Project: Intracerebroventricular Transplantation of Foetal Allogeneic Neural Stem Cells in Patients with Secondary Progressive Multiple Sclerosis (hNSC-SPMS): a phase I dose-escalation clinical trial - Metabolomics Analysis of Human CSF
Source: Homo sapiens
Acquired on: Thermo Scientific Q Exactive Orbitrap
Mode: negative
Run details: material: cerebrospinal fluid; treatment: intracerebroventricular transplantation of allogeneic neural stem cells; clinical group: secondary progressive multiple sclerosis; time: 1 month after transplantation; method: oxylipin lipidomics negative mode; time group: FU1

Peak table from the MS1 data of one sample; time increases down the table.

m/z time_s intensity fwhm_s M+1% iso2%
439.1527 228 3.3e4 21 - -
269.1761 228 2.0e4 20 - -
211.0607 229 4.0e4 2 - -
285.1343 229 1.4e5 2 17 -
431.2648 229 3.7e4 3 - -
327.1637 229 2.6e4 3 - -
449.3273 229 2.3e4 2 - -
572.1123 229 2.0e4 16 - -
375.0246 230 2.9e5 3 - -
358.0135 230 5.5e4 3 - -
377.0211 230 5.1e4 2 - -
315.1369 230 4.2e4 2 - -
222.6835 230 4.0e4 4 - -
411.0011 230 3.0e4 3 - -
761.3547 230 2.7e4 3 - -
425.0534 230 8.3e4 2 - -
223.3751 230 6.1e4 5 - -
365.0344 230 4.0e4 2 - -
431.0326 231 2.5e5 2 37 23
243.1964 231 9.2e4 3 - -
391.0729 231 5.8e4 2 - -
449.0435 231 4.9e4 2 29 -
239.4449 231 4.6e4 5 - -
427.0498 231 4.2e4 2 - -
624.0494 231 3.1e4 3 58 -
157.1224 231 2.4e4 3 - -
195.0144 231 2.3e5 2 - -
168.0188 231 2.2e5 2 - -
209.0666 231 2.1e5 3 - -
150.9878 231 1.6e5 2 - -
483.9982 231 1.5e5 3 27 12
275.0364 231 8.9e4 3 - -
390.0766 231 7.2e4 3 - -
384.9902 231 6.6e4 3 - -
384.9498 231 6.5e4 3 - -
387.9884 231 6.2e4 3 - -
285.5668 231 6.2e4 2 - -
382.9491 231 5.0e4 3 - -
211.0459 231 4.9e4 3 - -
381.9502 231 4.9e4 3 - -
329.0914 231 4.7e4 2 - -
378.9511 231 4.0e4 2 - -
323.1842 231 3.9e4 3 - -
383.9500 231 3.5e4 3 - -
277.0334 231 3.5e4 3 - -
495.2636 231 3.4e4 3 - -
475.1975 231 2.8e4 1 - -
386.9526 231 2.7e4 2 - -
495.2999 231 2.7e4 2 - -
380.9492 231 2.7e4 2 - -
168.9985 231 2.5e4 2 - -
213.0252 231 2.5e4 3 - -
210.0660 231 2.3e4 2 - -
127.0383 231 2.3e4 4 - -
214.1527 231 2.1e4 18 - -
196.0139 231 2.1e4 3 - -
151.9874 231 2.0e4 2 - -
137.0264 231 9.0e4 3 - -
353.0405 231 4.3e4 2 - -
238.6771 231 3.2e4 4 - -
643.2916 231 1.9e4 1 - -
317.0542 232 1.7e5 2 13 -
351.0346 232 8.1e4 3 20 38
243.0178 232 2.4e4 3 - -
316.0570 232 2.8e5 2 - -
267.1239 232 1.1e5 2 - -
311.2229 232 2.6e4 18 - -
447.0643 232 1.8e5 6 - -
387.2865 233 1.7e5 2 27 -
197.1540 233 3.8e4 4 - -
585.2858 233 2.3e4 3 - -
241.1443 233 9.1e4 5 15 -
375.0245 234 2.9e5 3 29 17
311.0630 234 5.7e4 3 - -
386.2915 234 4.4e4 2 - -
411.0010 234 2.9e4 3 - -
393.1050 234 2.8e4 6 - -
573.3647 234 2.1e4 3 - -
357.0140 234 2.7e5 3 26 16
431.1840 234 2.2e5 2 26 -
211.0606 234 8.1e4 2 - -
285.1343 234 8.0e4 3 12 -
421.1572 234 2.4e4 2 - -
418.3177 234 4.3e4 2 - -
225.1494 234 3.9e4 9 - -
302.0049 235 2.6e5 2 - -
303.0024 235 1.9e5 2 - -
427.0324 235 1.7e5 2 28 55
437.0613 235 1.3e5 2 26 76
368.9932 235 1.1e5 2 25 -
228.9658 235 8.8e4 2 - -
448.0644 235 6.4e4 6 - -
235.0073 235 5.1e4 3 - -
429.0472 235 5.0e4 2 - -
481.0876 235 4.4e4 2 - -
347.0110 235 3.5e4 2 - -
343.0527 235 3.2e4 4 - -
501.0517 235 3.1e4 5 - -
304.0018 235 2.6e4 2 - -
271.0132 235 2.3e4 4 - -
150.9878 235 1.7e5 3 - -
224.0321 235 1.1e5 4 - -
151.0053 235 9.6e4 6 - -
150.0118 235 5.4e4 3 - -
249.1492 235 4.9e4 2 - -
444.9957 235 2.8e4 1 - -
441.0508 235 2.3e4 2 - -
445.9945 235 2.0e4 1 - -
150.0080 235 1.4e5 3 - -
375.0601 235 1.0e5 3 24 -
449.0616 235 4.2e4 6 29 -
355.0346 235 2.5e4 3 - -
417.0718 235 2.3e4 6 - -
327.2177 235 2.3e4 16 - -
431.0328 236 2.8e5 3 30 20
435.0821 236 1.1e5 2 26 15
479.1083 236 7.3e4 2 34 -
229.1441 236 6.1e4 3 - -
303.0199 236 3.9e4 2 - -
283.1553 236 3.5e4 2 - -
283.9942 236 2.2e4 4 - -
282.9948 236 1.1e5 4 - -
302.0222 236 7.5e4 2 - -
335.0034 236 6.0e4 2 - -
337.0002 236 3.5e4 2 - -
527.0206 237 2.7e5 2 37 26
266.1036 237 7.8e4 2 - -
436.9698 237 7.5e4 2 30 20
562.9975 237 3.3e4 2 42 58
573.0264 237 2.2e4 2 - -
450.0436 237 2.2e4 6 - -
311.1864 237 2.1e4 3 - -
271.1916 237 9.7e4 3 21 -
507.2236 237 4.7e4 2 - -
358.9933 237 3.3e4 5 - -
433.2812 238 2.0e4 4 - -
269.2123 238 1.5e5 34 19 -
291.0160 238 1.4e5 2 - -
233.0280 238 9.9e4 2 - -
320.1901 238 5.6e4 2 - -
307.1906 238 5.0e4 4 27 -
439.0534 238 4.9e4 2 - -
411.0010 238 2.1e4 3 - -
280.9884 238 2.1e4 4 - -
375.0246 238 2.0e5 4 25 -
421.0302 238 7.4e4 3 28 -
223.3762 238 6.6e4 2 - -
239.4457 238 3.5e4 2 - -
222.6833 239 4.1e4 2 - -
317.1066 239 2.8e4 4 - -
285.2073 239 2.5e5 3 19 -
284.9744 240 4.4e4 2 - -
249.9781 240 3.8e4 9 - -
345.0683 241 1.4e5 2 - -
687.3179 241 9.5e4 4 53 -
447.3117 241 6.9e4 2 - -
257.2123 241 4.5e4 7 - -
501.0518 241 4.4e4 2 - -
493.0693 241 4.0e4 3 - -
301.0232 241 2.0e5 2 - -
226.0067 241 7.9e4 3 - -
367.0142 241 5.5e4 2 - -
357.1495 241 4.2e4 2 - -
335.1172 241 2.8e4 7 - -
317.0544 241 2.1e5 2 19 -
133.0678 241 1.9e5 2 13 -
558.0172 241 1.7e5 3 38 23
138.0260 241 1.4e5 2 - -
239.0230 241 1.1e5 2 - -
159.0085 241 1.1e5 3 - -
413.0029 241 8.3e4 3 - -
282.9946 241 7.9e4 3 - -
101.9323 241 7.5e4 2 - -
458.9684 241 6.2e4 2 - -
353.0490 241 5.1e4 2 - -
227.0039 241 4.6e4 3 - -
456.9682 241 4.1e4 2 - -
403.1104 241 3.7e4 4 - -
457.9688 241 3.5e4 2 - -
179.0738 241 3.4e4 2 - -
325.2381 241 3.3e4 3 - -
403.0487 241 3.2e4 3 - -
452.9703 241 3.2e4 3 - -
153.0575 241 3.0e4 2 - -
157.1224 241 2.9e4 3 - -
110.0598 241 2.7e4 2 - -
114.0741 241 2.2e4 7 - -
381.0535 242 1.7e5 2 42 33
680.0759 242 1.1e5 2 67 53
416.0017 242 1.0e5 3 34 31
281.0158 242 8.5e4 2 - -
343.0527 242 4.9e4 2 - -
287.2226 242 4.3e4 2 - -
277.1443 242 4.0e4 3 - -
333.1386 242 4.0e4 6 - -
455.9690 242 3.7e4 2 - -
415.0026 242 3.7e4 3 - -
241.1193 242 3.1e4 2 - -
222.1243 242 2.8e4 3 - -
361.0628 242 2.8e4 2 - -
455.9854 242 2.3e4 3 - -
295.1373 242 2.3e4 4 - -
341.0741 242 2.2e4 3 - -
224.0314 242 2.6e5 2 - -
451.0226 242 1.4e5 2 - -
458.0008 242 7.9e4 3 - -
435.2960 242 7.4e4 2 - -
201.1490 242 5.5e4 6 - -
315.6586 242 5.2e4 2 - -
264.9836 242 4.8e4 2 - -
151.0785 242 4.4e4 2 - -
433.0120 242 3.8e4 3 - -
525.0413 242 3.3e4 3 - -
193.0976 242 2.4e4 3 - -
389.2550 242 2.3e4 10 - -
139.0865 242 2.2e4 4 - -
312.5003 242 2.6e5 2 13 -
297.5793 242 1.6e5 2 - -
296.5126 242 1.4e5 2 - -
313.4959 242 7.6e4 2 - -
391.2703 242 4.9e4 8 - -
313.6632 243 7.3e4 3 - -
222.6798 243 5.0e4 1 - -
259.1191 243 2.4e4 2 - -
227.1285 243 2.2e4 20 - -
495.0488 244 2.5e5 2 44 25
485.0197 244 3.5e4 2 - -
487.0172 244 2.2e4 2 - -
541.0367 244 2.1e4 3 - -
385.0815 244 2.9e4 3 - -
393.1046 245 2.7e4 4 - -
223.3747 245 5.8e4 3 - -
239.4443 245 3.3e4 4 - -
388.1556 246 2.8e5 2 25 -
277.1809 246 1.0e5 2 - -
215.1648 246 8.4e4 5 18 -
315.1811 246 6.0e4 2 - -
371.2442 246 5.7e4 3 - -
222.6794 246 4.5e4 3 - -
238.6726 246 2.5e4 5 - -
165.0659 246 2.2e4 19 - -
569.1714 246 8.8e4 2 30 -
209.0123 246 6.1e4 2 - -
365.0348 246 2.1e4 4 - -
301.0232 247 3.1e5 4 - -
419.0509 247 1.5e5 2 31 20
301.0058 247 1.3e5 4 17 12
425.0535 247 1.1e5 4 32 50
315.0216 247 9.6e4 3 - -
302.0224 247 4.0e4 4 - -
431.0327 247 2.4e5 3 36 -
374.0451 247 1.5e5 2 - -
285.2072 247 1.5e5 3 18 -
747.3758 247 1.0e5 3 46 14
375.0416 247 9.0e4 2 24 -
224.0321 247 7.5e4 4 - -
247.1702 247 7.5e4 2 - -
367.0140 247 4.5e4 3 - -
289.9369 247 3.9e4 20 - -
307.1893 247 3.3e4 2 - -
309.2070 247 2.3e4 3 - -
329.0735 247 4.2e4 2 - -
391.2855 248 6.1e4 2 - -
525.0414 248 5.0e4 2 51 27
343.1702 248 2.8e4 2 - -
447.3119 248 2.6e4 2 - -
434.9910 248 2.3e4 3 - -
431.3172 248 5.8e4 3 25 -
317.1065 248 2.3e4 7 - -
477.3227 248 2.0e4 3 - -
393.1511 249 6.4e4 2 - -
300.2182 249 4.0e4 4 - -
315.1346 249 2.8e4 2 - -
387.1340 249 2.6e4 2 - -
475.3067 249 1.5e5 2 30 -
497.2889 249 8.6e4 2 32 -
465.2776 249 2.9e4 2 - -
405.1067 249 2.9e4 2 - -
277.1446 249 7.2e4 3 - -
311.0631 249 4.9e4 6 - -
387.2391 250 6.5e4 2 28 -
303.9886 250 3.5e4 20 - -
304.9645 251 2.3e5 2 - -
423.0095 251 2.1e5 2 29 18
232.9244 251 1.0e5 2 - -
495.0490 251 8.5e4 2 43 22
557.0857 251 8.2e4 2 39 -
627.0371 251 7.2e4 2 54 33
350.9698 251 5.8e4 2 - -
347.0115 251 4.8e4 2 - -
507.0278 251 4.5e4 2 32 -
284.9744 251 4.4e4 2 - -
274.9721 251 4.3e4 2 - -
305.9635 251 4.2e4 2 - -
434.9626 251 4.2e4 2 - -
530.0499 251 3.2e4 2 - -
306.9608 251 3.0e4 2 - -
551.0869 251 2.6e4 2 - -
380.9967 251 2.4e4 2 - -
453.0375 251 2.1e4 2 - -
517.0311 251 2.1e4 3 - -
489.0178 251 2.1e4 2 - -
307.1587 251 9.7e4 2 18 29
512.9787 251 6.1e4 2 25 -
313.1816 251 2.5e4 2 - -
466.9730 251 2.2e4 2 - -
249.9782 251 3.4e4 20 - -
227.2014 251 2.0e4 20 - -
271.2281 252 1.2e5 9 18 -
385.3075 252 2.5e4 2 - -
795.3756 252 2.9e4 3 - -
333.1367 253 1.5e5 5 22 -
292.9953 253 3.0e4 2 - -
425.0534 253 2.4e5 2 25 51
226.9866 253 8.9e4 2 - -
367.0139 253 4.7e4 2 - -
302.0225 253 4.4e4 3 - -
479.1082 253 4.3e4 2 45 -
130.9825 253 2.4e4 18 - -
436.0827 253 2.2e4 5 - -
303.0199 253 2.1e4 2 - -
291.0161 254 9.2e4 2 - -
349.0553 254 8.3e4 3 21 49
223.3754 254 7.6e4 4 - -
283.0860 254 7.2e4 7 - -
233.0280 254 5.1e4 2 - -
222.6835 254 4.7e4 3 - -
269.0342 254 3.1e4 2 - -
439.0536 254 2.8e4 2 - -
381.0538 254 2.5e4 3 - -
240.0637 254 5.9e4 6 - -
222.6793 254 5.5e4 7 - -
383.2416 254 1.6e5 2 18 -
323.1065 254 3.3e4 3 - -
373.2127 254 2.4e4 2 - -
319.1224 254 2.4e4 7 - -
343.1702 255 8.5e4 2 28 -
365.1405 255 7.5e4 7 - -
351.2310 255 2.5e4 2 - -
451.2295 255 2.5e4 2 - -
575.0702 255 2.0e4 8 - -
517.0308 255 2.2e4 3 - -
559.3853 256 6.6e4 4 39 -
499.0723 256 2.2e5 4 36 57
463.0957 256 1.6e5 2 35 19
313.2386 256 6.8e4 4 18 -
284.9744 256 6.5e4 4 - -
389.2548 256 2.1e4 2 - -
509.1005 256 1.6e5 2 40 28
553.1272 256 5.0e4 2 39 -
239.4451 256 2.2e4 8 - -
375.0245 257 1.3e5 5 29 20
409.0220 257 7.3e4 2 26 49
441.0329 257 3.2e4 2 - -
297.2435 258 2.6e5 3 23 -
167.0192 258 2.5e5 4 - -
357.0139 258 1.4e5 3 - -
436.9705 258 1.1e5 2 29 18
311.2230 258 9.7e4 2 21 -
573.0262 258 7.4e4 2 47 31
404.3381 258 6.1e4 2 - -
299.1490 258 5.3e4 7 - -
562.9972 258 4.8e4 2 - -
377.0391 258 3.5e4 2 - -
595.0087 258 3.2e4 2 - -
365.2309 258 2.8e4 3 - -
168.0188 258 2.6e4 4 - -
564.9952 258 2.5e4 2 - -
359.0111 258 2.5e4 5 - -
299.1592 258 2.5e4 5 - -
391.2703 258 2.3e4 2 - -
171.1381 258 2.3e4 5 - -
504.9586 258 2.2e4 2 - -
509.0096 258 2.1e4 3 - -
346.9198 258 2.0e4 2 - -
485.0200 258 4.7e4 2 34 -
299.2230 258 4.5e4 2 - -
195.0144 258 2.8e4 2 - -
283.9943 258 2.3e4 4 - -
499.0209 258 2.2e4 2 - -
307.0471 258 5.2e4 3 - -
282.9950 259 9.0e4 4 - -
365.0348 259 3.8e4 2 - -
433.0120 259 2.9e4 4 - -
479.0173 259 2.8e4 2 - -
313.6573 259 6.4e4 2 - -
472.3394 259 2.4e4 3 - -
300.0255 260 2.9e5 7 - -
415.3180 260 8.3e4 2 24 -
425.0536 260 6.2e4 5 33 56
302.0229 260 3.0e4 4 - -
292.9950 260 2.7e4 4 - -
541.0365 260 2.3e4 2 - -
301.0232 260 2.2e5 6 - -
317.0714 260 2.1e5 3 - -
627.1646 260 1.7e5 1 47 37
150.9877 260 1.5e5 2 - -
387.0972 260 1.2e5 2 35 18
269.0340 260 9.8e4 3 - -
242.0377 260 7.0e4 3 - -
